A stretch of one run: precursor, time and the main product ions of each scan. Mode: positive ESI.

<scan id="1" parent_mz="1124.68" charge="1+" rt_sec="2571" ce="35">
<productMz>1065.68 1066.62 1106.64 1105.70 994.57 995.62</productMz>
<rel_int>100 96 23 22 8 7</rel_int>
</scan>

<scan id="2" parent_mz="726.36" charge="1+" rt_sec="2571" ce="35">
<productMz>627.29 608.47 707.46 609.32 613.57 628.42 708.21 535.11 563.09 700.91 357.21 689.89 472.44 319.42</productMz>
<rel_int>100 78 64 40 30 28 22 20 18 18 17 16 15 14</rel_int>
</scan>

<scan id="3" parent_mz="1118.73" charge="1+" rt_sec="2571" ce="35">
<productMz>820.25 910.52 1091.60 776.39 1008.97 722.46 916.55 962.84 956.23 908.56 1004.58 924.57 747.61 729.74</productMz>
<rel_int>100 77 73 50 45 40 36 30 25 23 21 21 20 15</rel_int>
</scan>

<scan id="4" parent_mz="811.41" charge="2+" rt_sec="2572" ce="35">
<productMz>737.03 680.19 736.37 1165.52 722.75 788.23 680.95 666.20 1164.47 789.02 1065.48 1066.52 723.45 801.78</productMz>
<rel_int>100 61 43 21 17 17 15 15 14 9 8 7 7 7</rel_int>
</scan>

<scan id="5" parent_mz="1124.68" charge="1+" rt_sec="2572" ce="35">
<productMz>1065.64 1066.64 1106.68 1105.64 994.62 995.63</productMz>
<rel_int>100 91 24 22 8 6</rel_int>
</scan>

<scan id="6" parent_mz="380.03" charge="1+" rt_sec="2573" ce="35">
<productMz>311.94</productMz>
<rel_int>100</rel_int>
</scan>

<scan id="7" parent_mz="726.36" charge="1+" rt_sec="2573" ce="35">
<productMz>627.41 608.32 609.34 628.40 613.53 707.45 320.22 614.31 595.33 706.34 702.99 624.31 694.46 626.22</productMz>
<rel_int>100 86 58 52 50 38 29 20 18 17 16 16 16 15</rel_int>
</scan>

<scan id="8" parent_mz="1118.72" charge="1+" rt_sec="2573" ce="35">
<productMz>600.65 971.54 1074.73 877.68 680.57 602.41 701.12 486.23 989.79 956.45 753.66 498.36 485.49 650.18</productMz>
<rel_int>100 73 67 61 54 52 48 48 43 41 37 34 34 34</rel_int>
</scan>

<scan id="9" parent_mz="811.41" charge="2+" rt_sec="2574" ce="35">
<productMz>737.05 736.31 680.51 679.86 666.21 722.74 1164.54 788.68 1165.59 1065.53 793.20 1222.60 787.95 794.05</productMz>
<rel_int>100 57 51 35 21 21 21 19 18 11 10 9 9 7</rel_int>
</scan>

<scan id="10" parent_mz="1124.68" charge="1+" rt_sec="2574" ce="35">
<productMz>1066.62 1065.63 1106.61 1105.63 995.71 994.62 1038.65</productMz>
<rel_int>100 80 27 18 8 6 4</rel_int>
</scan>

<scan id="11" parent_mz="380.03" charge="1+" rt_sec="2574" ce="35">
<productMz>311.99</productMz>
<rel_int>100</rel_int>
</scan>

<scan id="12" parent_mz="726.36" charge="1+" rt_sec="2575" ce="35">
<productMz>627.52 609.29 613.29 608.30 707.46 628.41 446.23 702.96 426.14 614.35 595.49 689.65 635.53 644.34</productMz>
<rel_int>100 76 57 55 45 25 15 14 12 11 10 10 9 9</rel_int>
</scan>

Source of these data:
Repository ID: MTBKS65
